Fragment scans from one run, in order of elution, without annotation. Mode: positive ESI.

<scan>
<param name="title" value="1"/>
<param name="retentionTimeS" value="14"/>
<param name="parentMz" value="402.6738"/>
<mz_array>98.9841 110.0302 115.9630 136.9990 155.0107 156.0130 171.1138 173.0205 202.1072 211.0539 234.9779 235.9785 290.9856 295.1392 371.9648 390.0696</mz_array>
<intensity_array>41 5 5 8 100 8 5 6 5 5 14 4 5 5 5 5</intensity_array>
</scan>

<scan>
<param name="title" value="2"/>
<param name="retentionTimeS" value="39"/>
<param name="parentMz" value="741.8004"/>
<mz_array>121.0286 126.0572 144.0716 166.0525 167.0338 171.0762 186.0740 189.0888 196.0635 197.0439 204.0861 214.0725 215.0566 232.0830 245.1159 256.0816 274.0933 292.1037 332.1461 366.1392 495.1888 535.2707</mz_array>
<intensity_array>19 17 11 15 30 10 14 11 10 22 34 15 10 19 18 15 100 31 12 11 15 26</intensity_array>
</scan>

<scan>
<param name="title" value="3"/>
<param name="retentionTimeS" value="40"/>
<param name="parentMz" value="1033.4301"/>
<mz_array>126.0541 138.0575 144.0666 168.0666 186.0761 189.0900 189.1238 204.0870 205.0933 270.1468 274.0924 275.0962 288.1531 292.1035 366.1388 367.1420 377.2025 495.1802 496.1900 580.2774 657.2332 658.2392</mz_array>
<intensity_array>21 11 9 10 31 12 24 100 10 16 79 9 10 49 53 13 58 25 9 10 41 12</intensity_array>
</scan>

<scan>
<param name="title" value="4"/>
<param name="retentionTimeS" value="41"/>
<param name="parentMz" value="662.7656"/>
<mz_array>121.0273 126.0540 138.0553 144.0636 151.0394 167.0335 179.0342 186.0766 189.0908 189.1243 197.0447 204.0880 214.0701 215.0550 256.0817 270.1444 274.0909 275.0970 288.1576 292.1029 366.1414 377.1994</mz_array>
<intensity_array>17 39 21 12 17 37 40 23 14 48 36 63 22 12 22 25 100 16 16 22 19 18</intensity_array>
</scan>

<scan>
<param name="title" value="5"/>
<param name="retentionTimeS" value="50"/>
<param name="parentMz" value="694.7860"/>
<mz_array>121.0270 126.0565 167.0346 168.0693 171.0774 172.0718 179.0348 186.0749 196.0591 197.0443 199.1097 204.0867 217.1203 256.0786 274.0908 292.1048 318.1666 348.1044 480.2149 498.2189 516.2262 622.0275</mz_array>
<intensity_array>26 18 42 13 23 28 31 52 17 38 14 29 46 28 100 43 15 47 15 29 24 17</intensity_array>
</scan>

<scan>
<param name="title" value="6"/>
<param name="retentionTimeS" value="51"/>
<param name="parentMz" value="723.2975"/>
<mz_array>121.0240 126.0543 138.0532 167.0339 168.0671 179.0345 186.0748 196.0593 197.0454 199.1103 204.0888 217.1211 256.0854 268.1260 274.0932 292.1046 369.1746 387.1873 555.2408 556.2474 573.2491 603.2970</mz_array>
<intensity_array>19 34 22 29 18 25 28 22 31 30 58 31 32 18 100 23 19 18 19 19 31 29</intensity_array>
</scan>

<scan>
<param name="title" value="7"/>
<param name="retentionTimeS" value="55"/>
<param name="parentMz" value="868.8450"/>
<mz_array>121.0280 167.0350 168.0661 196.0622 197.0441 198.0467 199.1093 204.0874 215.0567 217.1178 232.0797 256.0806 274.0923 275.0948 292.1040 555.2388 573.2474 574.2625 603.2913 604.3024 789.3615 790.3598</mz_array>
<intensity_array>8 34 8 13 24 9 9 19 10 26 9 13 100 10 36 20 28 9 12 8 20 12</intensity_array>
</scan>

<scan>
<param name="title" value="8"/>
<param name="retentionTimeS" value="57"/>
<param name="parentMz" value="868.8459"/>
<mz_array>167.0334 168.0692 179.0365 186.0766 197.0453 198.0465 199.1067 204.0871 215.0546 217.1179 232.0785 256.0814 274.0927 275.0921 292.1018 318.1674 369.1742 555.2392 573.2531 603.2974 789.3575 790.3624</mz_array>
<intensity_array>25 13 13 12 27 8 8 19 10 17 10 15 100 15 29 9 8 20 24 16 29 16</intensity_array>
</scan>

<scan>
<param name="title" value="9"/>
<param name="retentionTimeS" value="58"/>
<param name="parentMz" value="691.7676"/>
<mz_array>121.0282 126.0550 138.0556 144.0677 150.0553 167.0331 168.0641 179.0337 186.0759 197.0458 201.1243 204.0871 214.0694 215.0631 217.1185 219.1320 232.0812 256.0807 274.0918 275.0956 292.1043 435.2079</mz_array>
<intensity_array>12 18 13 21 20 36 11 13 25 17 12 34 19 14 23 22 16 37 100 11 32 17</intensity_array>
</scan>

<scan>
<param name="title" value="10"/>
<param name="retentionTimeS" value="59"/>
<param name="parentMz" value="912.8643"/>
<mz_array>126.0567 150.0570 167.0326 179.0353 186.0765 197.0461 204.0877 205.0913 217.1194 256.0822 274.0922 275.0947 292.1033 603.2970 624.2642 642.2704 643.2714 657.2255 660.2809 661.2825 876.3894 877.4005</mz_array>
<intensity_array>7 6 18 9 14 17 15 6 10 7 100 8 34 8 10 22 10 8 30 13 34 12</intensity_array>
</scan>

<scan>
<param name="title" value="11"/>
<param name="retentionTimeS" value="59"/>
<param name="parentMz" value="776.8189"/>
<mz_array>96.0437 121.0288 138.0509 151.0377 167.0346 172.0623 186.0752 197.0457 204.0874 232.0786 256.0809 270.1428 274.0918 275.0982 292.1065 381.1693 399.1901 417.1960 498.2513 516.2708 605.3149 606.3154</mz_array>
<intensity_array>11 10 21 16 40 11 10 25 23 11 17 10 100 19 39 14 11 18 13 14 48 19</intensity_array>
</scan>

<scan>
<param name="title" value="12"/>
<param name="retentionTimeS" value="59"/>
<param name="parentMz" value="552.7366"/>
<mz_array>121.0258 138.0550 144.0668 167.0324 172.0631 178.0493 179.0340 186.0761 187.1449 196.0595 197.0457 204.0870 214.0737 215.0553 215.1402 217.0842 234.1091 256.0795 274.0923 292.0980 426.2412 444.2419</mz_array>
<intensity_array>33 19 20 19 23 21 20 25 27 14 35 20 18 16 100 21 38 30 31 16 17 17</intensity_array>
</scan>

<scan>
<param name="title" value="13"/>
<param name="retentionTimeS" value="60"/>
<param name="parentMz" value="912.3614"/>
<mz_array>121.0282 138.0539 167.0348 168.0644 171.1137 172.0606 179.0351 196.0603 197.0453 204.0866 217.1203 274.0924 275.0938 292.1013 318.1693 603.2997 624.2573 642.2715 660.2862 661.2808 876.3925 877.3965</mz_array>
<intensity_array>8 8 16 14 7 8 11 8 13 20 8 100 14 38 8 8 10 19 23 8 36 12</intensity_array>
</scan>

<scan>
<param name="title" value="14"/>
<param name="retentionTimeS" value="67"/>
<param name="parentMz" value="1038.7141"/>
<mz_array>99.0668 121.0290 126.0513 138.0551 160.0604 162.0797 167.0341 168.0656 186.0748 197.0453 204.0871 256.0865 274.0918 275.0985 292.1023 366.1397 367.1396 528.1850 565.2332 643.7795 857.3086 874.3190</mz_array>
<intensity_array>10 24 10 25 9 9 19 80 31 10 100 10 53 19 13 62 28 10 11 12 12 10</intensity_array>
</scan>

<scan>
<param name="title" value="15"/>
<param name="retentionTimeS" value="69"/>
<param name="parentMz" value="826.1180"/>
<mz_array>138.0605 145.0488 146.0573 159.0938 168.0683 188.0365 188.0700 189.0770 204.0866 205.0978 366.1407 477.9771 622.0284 623.0352 624.0377</mz_array>
<intensity_array>7 3 3 3 4 4 37 7 4 14 4 3 100 16 5</intensity_array>
</scan>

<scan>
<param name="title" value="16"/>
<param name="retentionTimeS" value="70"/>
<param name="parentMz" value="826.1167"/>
<mz_array>146.0593 159.0949 188.0715 189.0740 204.0424 205.0975 343.1933 532.1141 622.0270 623.0337 624.0226</mz_array>
<intensity_array>8 4 48 10 3 14 4 3 100 26 3</intensity_array>
</scan>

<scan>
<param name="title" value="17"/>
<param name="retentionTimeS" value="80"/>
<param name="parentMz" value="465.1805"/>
<mz_array>106.0646 118.0615 140.0161 141.0619 142.0541 144.0797 146.0605 159.0929 167.0227 170.0613 181.0781 188.0706 189.0740 205.0949 206.1008 213.1216 223.9751 247.0568 247.1476 267.0590 271.0932 278.0556</mz_array>
<intensity_array>8 7 6 8 7 11 38 8 7 7 8 100 21 16 7 7 7 10 8 8 7 6</intensity_array>
</scan>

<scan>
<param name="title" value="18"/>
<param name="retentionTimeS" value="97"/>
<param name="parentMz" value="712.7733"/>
<mz_array>121.0270 138.0558 144.0634 150.0571 151.0402 167.0335 179.0350 182.0430 196.0602 197.0448 204.0895 219.1354 256.0822 274.0948 292.1024 300.1207 316.1027 317.1098 381.1742 399.1897 435.2093 537.1941</mz_array>
<intensity_array>31 23 26 20 37 32 74 35 24 55 58 51 41 92 52 26 100 24 27 24 66 31</intensity_array>
</scan>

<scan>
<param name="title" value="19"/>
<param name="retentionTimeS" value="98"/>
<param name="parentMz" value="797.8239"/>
<mz_array>126.0541 138.0551 167.0324 168.0652 179.0369 182.0448 186.0752 189.1234 197.0465 204.0888 229.1173 232.0750 256.0813 270.1415 274.0921 292.1032 316.1028 366.1388 399.1858 516.2651 605.3110 606.3164</mz_array>
<intensity_array>29 19 30 36 28 37 33 25 31 40 23 17 24 26 100 51 44 30 16 17 51 25</intensity_array>
</scan>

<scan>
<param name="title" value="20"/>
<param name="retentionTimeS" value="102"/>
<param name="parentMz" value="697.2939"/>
<mz_array>121.0280 126.0546 138.0549 167.0339 179.0344 185.0917 186.0762 196.0628 197.0452 203.1035 204.0874 214.0712 215.0543 228.1331 247.1120 256.0810 274.0920 275.0980 292.1034 316.1343 428.2467 449.2052</mz_array>
<intensity_array>16 18 13 30 20 14 19 16 34 12 34 14 13 16 25 22 100 14 24 24 12 22</intensity_array>
</scan>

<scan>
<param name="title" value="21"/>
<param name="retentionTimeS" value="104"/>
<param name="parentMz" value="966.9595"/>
<mz_array>82.0660 83.0469 100.0743 100.1099 101.0823 119.0881 126.0899 138.0550 144.0645 144.1018 155.1174 168.0642 179.0330 182.0484 186.0743 187.0840 204.0862 274.0926 292.1033 299.1736 304.0999 366.1390</mz_array>
<intensity_array>14 17 66 48 13 12 18 26 14 100 20 15 14 12 18 12 58 45 16 19 15 26</intensity_array>
</scan>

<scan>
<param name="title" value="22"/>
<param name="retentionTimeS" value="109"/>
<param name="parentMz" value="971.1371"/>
<mz_array>106.0645 160.0431 174.0555 192.0486 193.0528 211.0722 350.1169 351.1188 622.0284 623.0298</mz_array>
<intensity_array>26 16 15 19 4 4 32 5 100 14</intensity_array>
</scan>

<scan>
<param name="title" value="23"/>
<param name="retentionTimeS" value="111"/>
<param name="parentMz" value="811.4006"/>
<mz_array>121.0278 126.0541 138.0550 144.0661 167.0341 168.0649 179.0332 186.0765 196.0613 197.0444 204.0870 211.1446 214.0723 215.0564 215.1390 256.0819 274.0923 275.0947 292.1031 308.1967 751.4316 752.4383</mz_array>
<intensity_array>9 32 20 16 27 12 12 42 11 19 61 12 10 10 25 16 100 13 36 13 21 14</intensity_array>
</scan>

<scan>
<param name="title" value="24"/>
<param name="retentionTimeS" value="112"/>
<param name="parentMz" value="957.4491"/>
<mz_array>121.0290 126.0545 138.0538 144.0662 167.0321 179.0349 183.1487 186.0762 197.0462 204.0871 215.0573 215.1404 232.0802 256.0809 274.0923 275.0954 292.1026 293.1079 366.1421 495.1792 751.4322 752.4362</mz_array>
<intensity_array>5 6 5 3 13 6 4 10 13 17 8 7 4 8 100 13 29 5 4 4 12 4</intensity_array>
</scan>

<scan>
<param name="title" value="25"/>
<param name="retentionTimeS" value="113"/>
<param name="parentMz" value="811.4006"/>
<mz_array>126.0551 138.0548 144.0658 167.0341 168.0669 179.0352 183.1501 186.0769 196.0616 197.0453 204.0868 211.1445 215.0552 215.1391 232.0846 256.0811 274.0920 275.0951 292.1024 308.1971 366.1407 751.4346</mz_array>
<intensity_array>32 21 25 27 9 8 13 41 9 19 57 15 10 27 9 10 100 15 27 8 8 29</intensity_array>
</scan>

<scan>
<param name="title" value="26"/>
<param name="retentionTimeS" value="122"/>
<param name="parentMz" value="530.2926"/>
<mz_array>120.0815 126.0231 157.1002 169.0978 171.1156 181.0968 208.0660 213.1218 217.1336 225.1660 227.1781 229.1556 243.1691 245.1295 273.2244 299.2070 302.1475 315.2294 316.1611 333.2235 352.2350 460.2513</mz_array>
<intensity_array>22 42 24 17 27 34 26 100 43 20 18 24 16 57 21 17 17 17 16 17 17 30</intensity_array>
</scan>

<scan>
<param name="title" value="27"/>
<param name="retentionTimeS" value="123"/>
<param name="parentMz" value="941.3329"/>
<mz_array>114.0375 160.0431 161.0450 162.0379 191.0817 350.1151 351.1183 460.2455 478.2608 496.2745 514.2828</mz_array>
<intensity_array>5 100 7 4 16 52 8 8 14 6 8</intensity_array>
</scan>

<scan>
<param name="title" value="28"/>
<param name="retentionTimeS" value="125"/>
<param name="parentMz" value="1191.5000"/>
<mz_array>337.2515 462.2667 463.2692 464.2669 478.2615 480.2773 481.2801 482.2776 498.2872 499.2902 500.2882 516.2975 517.3002 1013.5768 1014.5823 1031.5883 1032.5890 1033.5898 1093.5382 1111.5459 1112.5498</mz_array>
<intensity_array>10 100 26 8 6 69 19 6 58 16 5 13 3 12 7 12 8 4 4 7 5</intensity_array>
</scan>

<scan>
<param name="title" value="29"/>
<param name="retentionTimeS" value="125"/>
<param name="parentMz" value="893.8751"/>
<mz_array>126.0220 319.2412 337.2521 338.2559 462.2667 463.2688 464.2670 480.2764 481.2802 482.2790 498.2867 499.2894 516.2971</mz_array>
<intensity_array>3 3 20 5 100 29 9 40 10 3 24 10 4</intensity_array>
</scan>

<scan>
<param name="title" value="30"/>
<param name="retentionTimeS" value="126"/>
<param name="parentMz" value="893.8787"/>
<mz_array>126.0215 208.0630 227.1435 319.2421 337.2512 338.2565 462.2664 463.2697 464.2669 480.2769 481.2797 482.2796 498.2860 499.2891 516.2977</mz_array>
<intensity_array>4 3 3 5 25 6 100 26 6 38 14 4 24 8 4</intensity_array>
</scan>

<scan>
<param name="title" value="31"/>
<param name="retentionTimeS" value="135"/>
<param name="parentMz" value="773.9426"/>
<mz_array>126.0213 208.0648 227.1434 319.2415 337.2525 338.2560 462.2669 463.2698 464.2678 480.2751 481.2793 498.2860 499.2896 516.2969</mz_array>
<intensity_array>5 5 6 8 29 9 100 30 9 27 9 11 4 5</intensity_array>
</scan>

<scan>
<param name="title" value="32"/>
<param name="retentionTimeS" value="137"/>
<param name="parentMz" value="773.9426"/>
<mz_array>126.0219 185.1325 208.0634 209.1341 213.1644 227.1436 319.2422 320.2465 337.2525 338.2558 352.1578 462.2667 463.2698 464.2657 480.2771 481.2802 498.2873 516.2955</mz_array>
<intensity_array>9 3 5 4 4 7 10 4 33 10 3 100 29 10 28 9 12 4</intensity_array>
</scan>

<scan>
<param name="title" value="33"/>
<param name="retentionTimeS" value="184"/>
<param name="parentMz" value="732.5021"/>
<mz_array>184.0741 282.2787 283.2828 300.2906 301.2930 318.3005 319.3030 320.3037</mz_array>
<intensity_array>10 19 4 29 7 100 23 6</intensity_array>
</scan>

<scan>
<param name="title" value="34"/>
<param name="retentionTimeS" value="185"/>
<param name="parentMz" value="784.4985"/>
<mz_array>85.0267 184.0740 311.2214 370.2943 371.2985 372.3013 437.1894</mz_array>
<intensity_array>3 13 8 100 27 5 6</intensity_array>
</scan>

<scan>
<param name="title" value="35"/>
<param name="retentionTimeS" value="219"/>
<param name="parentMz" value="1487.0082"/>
<mz_array>104.1068 184.0741 478.3278 496.3401 497.3431 498.3462 991.6708 992.6748 993.6770</mz_array>
<intensity_array>9 9 3 100 22 4 42 22 6</intensity_array>
</scan>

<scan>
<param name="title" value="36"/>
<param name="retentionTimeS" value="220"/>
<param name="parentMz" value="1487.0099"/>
<mz_array>104.1068 184.0731 459.2464 460.2551 478.3307 496.3383 497.3399 498.3443 510.3446 511.3512 518.3199 519.3287 599.4418 991.5334 991.6722 992.6751 993.6755 1013.6290 1014.6107 1014.6548 1015.6002 1015.6586</mz_array>
<intensity_array>16 18 3 3 7 100 25 5 5 3 15 4 4 4 49 20 12 7 4 4 3 5</intensity_array>
</scan>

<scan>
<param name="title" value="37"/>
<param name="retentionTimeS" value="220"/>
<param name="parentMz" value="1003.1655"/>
<mz_array>86.0949 104.1058 105.1117 149.0990 184.0744 198.0931 419.2599 459.2491 460.2514 478.3343 496.3381 497.3453 498.3393 507.3260 510.3421 515.3138 518.3201 519.2464 519.3251 520.3306 991.6696 992.6671</mz_array>
<intensity_array>5 58 7 3 41 4 4 28 7 5 100 23 5 4 4 5 70 4 15 6 17 6</intensity_array>
</scan>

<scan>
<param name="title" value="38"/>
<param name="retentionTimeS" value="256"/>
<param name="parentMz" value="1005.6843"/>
<mz_array>184.0728 185.0779 258.1207 319.9287 341.2877 466.2337 482.3240 487.2836 505.2916 506.3685 507.3615 522.3724 524.3694 524.7056 525.2372 525.3733 526.2886 526.3744 546.3550 547.3596 569.0941 614.2642</mz_array>
<intensity_array>57 4 4 5 7 4 4 8 4 12 5 5 100 4 5 40 18 9 7 5 4 4</intensity_array>
</scan>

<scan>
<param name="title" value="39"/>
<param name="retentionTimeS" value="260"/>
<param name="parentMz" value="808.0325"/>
<mz_array>86.0959 104.1067 105.1075 146.9826 164.9919 183.9459 184.0735 185.0752 341.3073 373.2063 487.1768 487.2763 488.2818 489.2871 524.3738 543.8442 546.3513 547.3565 548.3569 603.5305 623.4904 747.4781</mz_array>
<intensity_array>3 52 5 9 4 3 38 4 6 3 4 100 17 8 7 5 91 36 6 4 3 3</intensity_array>
</scan>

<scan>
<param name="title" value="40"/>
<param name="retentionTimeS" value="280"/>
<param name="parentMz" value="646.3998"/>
<mz_array>165.0842 181.0121 184.0786 199.0217 468.3538 469.3656 470.3669 471.3685 627.3893 646.4057</mz_array>
<intensity_array>3 4 3 10 3 100 39 5 4 4</intensity_array>
</scan>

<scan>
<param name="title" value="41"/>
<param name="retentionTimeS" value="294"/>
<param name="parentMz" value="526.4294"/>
<mz_array>86.0543 89.0563 104.1062 105.1086 116.0770 124.9995 133.0857 134.0878 145.0993 163.1464 165.0904 177.1098 184.0725 185.0809 244.8301 253.8830 327.2054 341.3080 410.2888 414.2959 506.3562 524.3766</mz_array>
<intensity_array>9 16 31 8 9 14 81 8 8 8 9 18 100 13 9 8 17 17 8 11 11 22</intensity_array>
</scan>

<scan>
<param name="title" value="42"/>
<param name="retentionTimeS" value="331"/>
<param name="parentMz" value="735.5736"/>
<mz_array>184.0741 185.0762 379.2812 380.2834</mz_array>
<intensity_array>100 4 45 13</intensity_array>
</scan>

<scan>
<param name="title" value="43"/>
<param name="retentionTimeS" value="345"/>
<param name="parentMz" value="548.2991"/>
<mz_array>92.0524 111.0430 119.0855 120.0874 129.0468 130.0623 133.0644 134.0510 135.0821 161.0981 184.0709 205.0921 251.1837 263.1282 263.8025 264.1300 379.2822 487.2860 532.2913</mz_array>
<intensity_array>8 9 100 28 8 8 21 7 7 8 6 6 9 24 5 9 9 6 8</intensity_array>
</scan>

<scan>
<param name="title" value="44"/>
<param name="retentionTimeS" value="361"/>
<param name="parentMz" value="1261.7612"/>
<mz_array>98.0587 136.9439 138.0564 144.0710 145.0659 168.0650 186.0763 187.0802 204.0876 205.0903 223.1058 366.1393 367.1400 368.1426 528.1888 555.5071 572.5210 573.5259</mz_array>
<intensity_array>4 3 8 10 4 4 52 6 59 9 3 100 16 5 3 3 6 3</intensity_array>
</scan>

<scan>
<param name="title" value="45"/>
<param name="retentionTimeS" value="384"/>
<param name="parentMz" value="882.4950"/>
<mz_array>107.0531 122.1116 138.0531 146.9806 184.0702 240.0798 269.0054 282.2821 283.0256 303.9844 305.9832 306.9804 307.9822 391.2661 504.3371 531.4303 604.5414 606.5162 722.4700 878.3851 880.4724 882.4933</mz_array>
<intensity_array>10 7 8 13 10 7 7 8 21 18 100 26 12 7 8 8 12 11 7 11 21 43</intensity_array>
</scan>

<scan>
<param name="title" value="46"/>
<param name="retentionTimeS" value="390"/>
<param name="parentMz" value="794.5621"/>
<mz_array>86.1005 93.0733 124.9981 146.9811 184.0743 185.0747 186.0806 337.2726 503.3176 577.5248 589.5283 591.5522 611.5018 613.5095 625.5150 651.5444 728.5052 735.4854 737.5066 751.5214 782.5609 794.5582</mz_array>
<intensity_array>5 4 5 26 100 5 4 4 5 4 5 4 5 5 5 4 4 6 5 4 8 12</intensity_array>
</scan>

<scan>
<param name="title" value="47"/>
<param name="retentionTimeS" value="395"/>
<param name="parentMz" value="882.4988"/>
<mz_array>87.1012 104.1066 105.1107 184.0821 211.2014 254.9090 268.0101 270.0013 286.0052 303.9841 305.9804 306.9821 307.9898 311.2581 395.7537 457.2031 525.1506 604.5464 605.5484 811.5869 880.4825 882.4990</mz_array>
<intensity_array>7 6 5 6 6 6 6 6 5 8 100 11 11 5 6 5 5 5 9 9 12 33</intensity_array>
</scan>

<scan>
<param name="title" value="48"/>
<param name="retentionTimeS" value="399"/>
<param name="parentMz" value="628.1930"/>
<mz_array>167.0558 223.0643 224.0657 225.0430 227.0234 266.9968 268.9787 281.0517 285.0100 286.0102 299.0614 300.0591 301.0603 303.0186 341.0138 355.0695 356.0725 357.0650 359.0279 360.0310 372.0986 373.0801</mz_array>
<intensity_array>25 86 30 53 14 32 16 23 32 13 91 27 16 18 13 100 36 24 43 13 13 20</intensity_array>
</scan>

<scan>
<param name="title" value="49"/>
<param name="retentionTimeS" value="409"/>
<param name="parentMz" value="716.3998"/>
<mz_array>111.0420 119.0858 120.0880 129.0572 133.0657 135.0733 144.0938 171.0181 171.0436 184.0744 199.1183 217.1056 222.1019 237.1004 253.1285 271.1379 303.1849 355.0668 395.2090 577.4959 699.3834 700.3954</mz_array>
<intensity_array>12 100 14 9 8 9 6 10 7 45 8 6 8 12 8 8 13 7 6 10 10 10</intensity_array>
</scan>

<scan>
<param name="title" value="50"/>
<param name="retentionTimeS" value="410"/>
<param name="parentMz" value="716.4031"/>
<mz_array>83.0404 91.0581 103.0446 119.0859 120.0878 133.0652 137.0045 184.0392 184.0731 185.0550 185.0987 191.1417 245.1045 264.0865 274.1079 303.1837 304.1786 327.2328 369.1933 418.2249 577.5244 700.3804</mz_array>
<intensity_array>8 7 8 100 18 11 7 9 44 7 7 7 10 9 7 8 7 7 8 9 8 10</intensity_array>
</scan>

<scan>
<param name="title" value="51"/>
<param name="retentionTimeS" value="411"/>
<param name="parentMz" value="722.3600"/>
<mz_array>119.0829 175.1148 176.9934 184.0737 185.0771 186.0734 219.2086 264.2579 266.2592 275.1346 420.2042 447.7151 467.3246 584.8503 650.4012 685.4250 720.5131</mz_array>
<intensity_array>9 7 8 100 15 7 8 6 8 9 6 7 8 9 10 9 5</intensity_array>
</scan>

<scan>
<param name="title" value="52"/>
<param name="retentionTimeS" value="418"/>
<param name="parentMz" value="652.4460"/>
<mz_array>107.0901 115.0751 123.0730 145.0634 145.0993 173.0967 175.1120 176.1100 178.1254 210.0714 218.1550 219.1584 258.1878 263.2198 264.2686 268.2970 314.2656 352.1792 432.3058 435.2350 435.2986 436.3071</mz_array>
<intensity_array>9 5 4 5 5 5 6 4 8 5 100 32 5 6 8 5 5 5 5 8 72 24</intensity_array>
</scan>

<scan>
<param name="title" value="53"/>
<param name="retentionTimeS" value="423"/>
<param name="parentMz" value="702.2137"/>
<mz_array>167.0557 184.0732 223.0645 224.0637 225.0447 266.9985 285.0119 286.0111 297.0829 299.0629 300.0622 303.0203 341.0180 355.0693 356.0688 357.0675 359.0288 360.0287 361.0281 371.1020 373.0847 429.0891</mz_array>
<intensity_array>23 24 48 14 27 12 23 11 14 65 15 19 14 100 25 22 58 13 12 15 12 21</intensity_array>
</scan>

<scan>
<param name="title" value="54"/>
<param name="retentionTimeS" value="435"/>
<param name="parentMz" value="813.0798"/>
<mz_array>99.0809 115.0728 117.0886 125.0004 143.0034 146.9809 164.9883 175.1348 184.0747 232.9188 265.2757 292.3033 324.1925 326.8116 438.2140 447.2941 526.3108 626.5041 627.5276 750.5177 754.4990 755.5440</mz_array>
<intensity_array>11 13 15 10 8 14 10 17 100 10 9 8 9 9 9 19 8 11 11 9 19 9</intensity_array>
</scan>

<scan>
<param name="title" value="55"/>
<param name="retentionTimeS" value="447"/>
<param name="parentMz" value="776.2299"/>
<mz_array>167.0548 184.0746 223.0647 225.0448 267.0044 281.0506 285.0085 299.0627 300.0646 303.0179 341.0168 355.0696 356.0699 357.0663 359.0307 360.0279 371.1012 372.1040 373.0827 429.0863 430.0944 431.0851</mz_array>
<intensity_array>22 14 46 25 11 24 23 56 16 11 12 100 33 15 50 18 31 13 16 19 11 12</intensity_array>
</scan>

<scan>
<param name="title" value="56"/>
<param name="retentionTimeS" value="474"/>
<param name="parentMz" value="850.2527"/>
<mz_array>167.0543 223.0623 225.0448 268.9793 281.0478 282.0548 285.0099 297.0828 299.0631 300.0638 341.0246 343.0233 355.0688 356.0722 357.0674 359.0268 361.0217 371.1003 372.1026 373.0858 429.0915 430.0877</mz_array>
<intensity_array>15 32 14 18 24 11 17 13 46 15 12 14 100 42 20 46 11 29 11 27 15 17</intensity_array>
</scan>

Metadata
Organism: Mus musculus
Acquired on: impact
Study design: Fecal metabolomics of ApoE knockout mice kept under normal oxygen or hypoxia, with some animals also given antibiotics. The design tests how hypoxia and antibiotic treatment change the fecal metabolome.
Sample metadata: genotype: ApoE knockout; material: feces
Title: ApoE-Knockout Mice Hypoxia Antibiotics
Keywords: Fecal, Mouse, Hypoxia
MassIVE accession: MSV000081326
